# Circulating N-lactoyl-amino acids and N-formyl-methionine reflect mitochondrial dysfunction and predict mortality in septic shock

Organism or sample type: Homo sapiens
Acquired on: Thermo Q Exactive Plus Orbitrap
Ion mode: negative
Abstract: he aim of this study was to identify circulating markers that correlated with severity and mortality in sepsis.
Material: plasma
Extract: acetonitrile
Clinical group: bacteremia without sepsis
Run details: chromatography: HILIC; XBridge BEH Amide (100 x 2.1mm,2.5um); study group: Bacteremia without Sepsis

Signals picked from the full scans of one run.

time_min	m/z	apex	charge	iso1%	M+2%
4.89	136.892	1.1e5	-	-	-
4.89	334.095	9.3e4	-	-	-
4.89	84.046	8.2e4	-	-	-
4.89	601.040	7.9e4	-	-	-
4.89	491.999	7.1e4	-	-	-
4.89	147.043	6.7e4	-	-	-
4.89	480.053	5.7e4	-	-	-
4.89	316.045	5.3e4	-	-	-
4.89	327.063	5.2e4	-	-	-
4.89	171.103	4.7e4	-	-	-
4.89	126.056	4.0e4	-	-	-
4.89	770.017	3.9e4	-	-	-
4.89	233.155	3.8e4	-	-	-
4.89	135.971	3.7e4	-	-	-
4.89	215.015	2.9e4	-	-	-
4.91	418.001	4.9e5	-	-	-
4.91	521.033	4.3e5	-	-	-
4.91	275.032	3.1e5	-	-	-
4.91	543.015	3.0e5	-	-	-
4.91	499.052	2.9e5	-	-	-
4.91	286.978	2.8e5	-	-	-
4.91	564.997	2.1e5	-	-	-
4.91	174.077	1.8e5	-	-	-
4.91	345.097	1.7e5	-	-	-
4.91	310.114	1.5e5	-	-	-
4.91	123.961	1.4e5	-	-	-
4.91	396.019	1.2e5	-	-	-
4.91	285.095	1.2e5	-	-	-
4.91	124.013	1.2e5	-	-	-
4.91	337.095	1.1e5	-	-	-
4.91	150.017	9.8e4	-	-	-
4.91	433.974	9.8e4	-	-	-
4.91	278.981	9.1e4	-	-	-
4.91	135.012	8.4e4	-	-	-
4.91	579.058	7.2e4	-	-	-
4.91	81.953	6.9e4	-	-	-
4.91	200.986	6.4e4	-	-	-
4.91	711.994	6.4e4	-	-	-
4.91	293.042	5.4e4	-	-	-
4.91	124.015	5.3e4	-	-	-
4.91	365.090	5.1e4	-	-	-
4.91	135.895	4.8e4	-	-	-
4.91	114.936	3.8e4	-	-	-
4.91	213.078	3.4e4	-	-	-
4.91	361.007	3.2e4	-	-	-
4.91	94.030	3.2e4	-	-	-
4.93	124.002	4.0e5	-	-	-
4.93	124.011	3.0e5	-	-	-
4.93	164.000	2.1e5	-	-	-
4.93	185.057	1.7e5	-	-	-
4.93	175.018	1.5e5	-	-	-
4.93	357.111	1.4e5	-	-	-
4.93	353.007	1.3e5	-	-	-
4.93	194.906	1.0e5	-	-	-
4.93	158.046	1.0e5	-	-	-
4.93	338.052	9.2e4	-	-	-
4.93	176.002	8.3e4	-	-	-
4.93	310.997	7.8e4	-	-	-
4.93	338.110	7.3e4	-	-	-
4.93	183.963	7.1e4	-	-	-
4.93	297.973	6.8e4	-	-	-
4.93	310.009	4.8e4	-	-	-
4.93	207.990	4.7e4	-	-	-
4.93	242.985	4.4e4	-	-	-
4.93	435.010	3.8e4	-	-	-
4.93	106.981	3.1e4	-	-	-
4.95	181.966	2.0e5	-	-	-
4.95	208.985	1.3e5	-	-	-
4.95	192.029	1.1e5	-	-	-
4.95	334.082	8.6e4	-	-	-
4.95	246.003	6.9e4	-	-	-
4.95	157.087	4.9e4	-	-	-
4.95	558.028	4.5e4	-	-	-
4.95	208.935	4.0e4	-	-	-
4.95	211.098	3.6e4	-	-	-
4.95	207.014	3.5e4	-	-	-
4.97	101.025	7.6e5	-	-	-
4.97	102.056	5.3e5	-	-	-
4.97	293.069	5.0e5	-	-	-
4.97	143.035	3.5e5	-	-	-
4.97	292.072	1.2e5	-	-	-
4.97	298.160	1.2e5	-	-	-
4.97	154.018	9.7e4	-	-	-
4.97	370.017	7.0e4	-	-	-
4.97	221.984	5.4e4	-	-	-
4.99	230.114	1.0e5	-	-	-
4.99	108.030	9.9e4	-	-	-
4.99	202.109	6.2e4	-	-	-
5.01	206.010	7.5e5	-	-	-
5.01	261.029	5.8e5	-	-	-
5.01	193.017	2.3e5	-	-	-
5.01	299.089	2.2e5	-	-	-
5.01	288.014	2.0e5	-	-	-
5.01	116.972	2.0e5	-	-	-
5.01	245.043	1.8e5	-	-	-
5.01	349.125	1.8e5	-	-	-
5.01	210.038	1.4e5	-	-	-
5.01	332.130	1.2e5	-	-	-
5.02	128.072	5.9e5	-	-	-
5.02	142.051	3.7e5	-	-	-
5.02	160.061	2.5e5	-	-	-
5.02	78.986	1.0e5	-	-	-
5.02	355.146	9.8e4	-	-	-
5.04	291.103	8.0e5	-	-	-
5.04	306.086	6.9e5	-	-	-
5.04	366.117	6.7e5	-	-	-
5.04	111.020	6.0e5	-	-	-
5.04	326.146	5.9e5	-	-	-
5.04	125.007	5.6e5	-	-	-
5.04	278.062	4.7e5	-	-	-
5.04	332.166	4.3e5	-	-	-
5.04	210.088	4.0e5	-	-	-
5.04	115.053	2.5e5	-	-	-
5.04	282.135	2.4e5	-	-	-
5.04	122.028	2.2e5	-	-	-
5.04	293.176	1.8e5	-	-	-
5.04	308.135	1.7e5	-	-	-
5.04	462.198	1.3e5	-	-	-
5.04	309.087	1.3e5	-	-	-
5.04	134.046	1.2e5	-	-	-
5.04	202.072	1.1e5	-	-	-
5.04	368.124	1.0e5	-	-	-
5.04	192.088	9.9e4	-	-	-
5.04	90.010	9.0e4	-	-	-
5.06	369.121	6.5e5	1	16	-
5.06	360.131	6.2e5	-	-	-
5.06	366.151	5.1e5	-	-	-
5.06	375.141	5.1e5	-	-	-
5.06	223.056	4.6e5	-	-	-
5.06	364.162	4.4e5	-	-	-
5.06	353.157	3.1e5	-	-	-
5.06	160.025	2.7e5	-	-	-
5.06	125.004	1.8e5	-	-	-
5.06	185.057	1.7e5	-	-	-
5.06	302.155	1.4e5	-	-	-
5.06	156.067	1.3e5	-	-	-
5.06	374.145	1.2e5	-	-	-
5.06	185.159	9.9e4	-	-	-
5.06	127.051	9.7e4	-	-	-
5.06	366.177	9.7e4	-	-	-
5.08	259.013	7.3e5	-	-	-
5.08	278.118	3.9e5	-	-	-
5.08	112.017	2.9e5	-	-	-
5.08	361.135	2.7e5	-	-	-
5.08	367.155	2.3e5	-	-	-
5.08	89.016	2.3e5	-	-	-
5.08	292.140	1.9e5	-	-	-
5.08	225.054	1.8e5	-	-	-
5.08	340.146	1.7e5	-	-	-
5.08	203.067	1.6e5	-	-	-
5.08	243.135	1.3e5	-	-	-
5.08	314.092	1.3e5	-	-	-
5.08	263.012	1.2e5	-	-	-
5.10	394.135	4.4e5	-	-	-
5.10	583.312	4.3e5	-	-	-
5.10	133.051	4.2e5	-	-	-
5.10	272.098	3.9e5	-	-	-
5.10	145.062	3.9e5	-	-	-
5.10	370.181	3.6e5	-	-	-
5.10	120.057	3.5e5	-	-	-
5.10	110.045	3.2e5	-	-	-
5.10	432.187	2.9e5	-	-	-
5.10	104.062	2.7e5	-	-	-
5.10	133.014	2.7e5	-	-	-
5.10	86.025	2.1e5	-	-	-
5.10	246.981	1.9e5	-	-	-
5.10	438.208	1.9e5	-	-	-
5.10	264.072	1.7e5	-	-	-
5.10	313.115	1.6e5	-	-	-
5.10	183.060	1.4e5	-	-	-
5.10	328.107	1.1e5	-	-	-
5.10	255.072	8.1e4	-	-	-
5.12	312.094	6.4e5	-	-	-
5.12	318.114	5.0e5	-	-	-
5.12	311.666	4.4e5	-	-	-
5.12	179.063	4.1e5	-	-	-
5.12	401.697	3.6e5	-	-	-
5.12	249.061	3.0e5	-	-	-
5.12	401.076	2.8e5	-	-	-
5.12	404.707	2.4e5	-	-	-
5.12	120.045	2.4e5	-	-	-
5.12	89.027	2.3e5	-	-	-
5.12	178.976	2.2e5	-	-	-
5.12	270.092	2.1e5	-	-	-
5.12	184.992	2.0e5	-	-	-
5.12	173.093	2.0e5	-	-	-
5.12	334.126	1.9e5	-	-	-
5.12	118.045	1.8e5	-	-	-
5.12	103.029	1.8e5	-	-	-
5.12	88.997	1.4e5	-	-	-
5.12	161.052	1.3e5	-	-	-
5.12	119.030	1.3e5	-	-	-
5.12	163.035	1.3e5	-	-	-
5.12	252.124	1.2e5	-	-	-
5.12	317.118	1.1e5	-	-	-
5.12	235.020	9.9e4	-	-	-
5.12	117.999	9.2e4	-	-	-
5.12	112.040	8.8e4	-	-	-
5.12	74.003	8.6e4	-	-	-
5.12	313.105	8.5e4	-	-	-
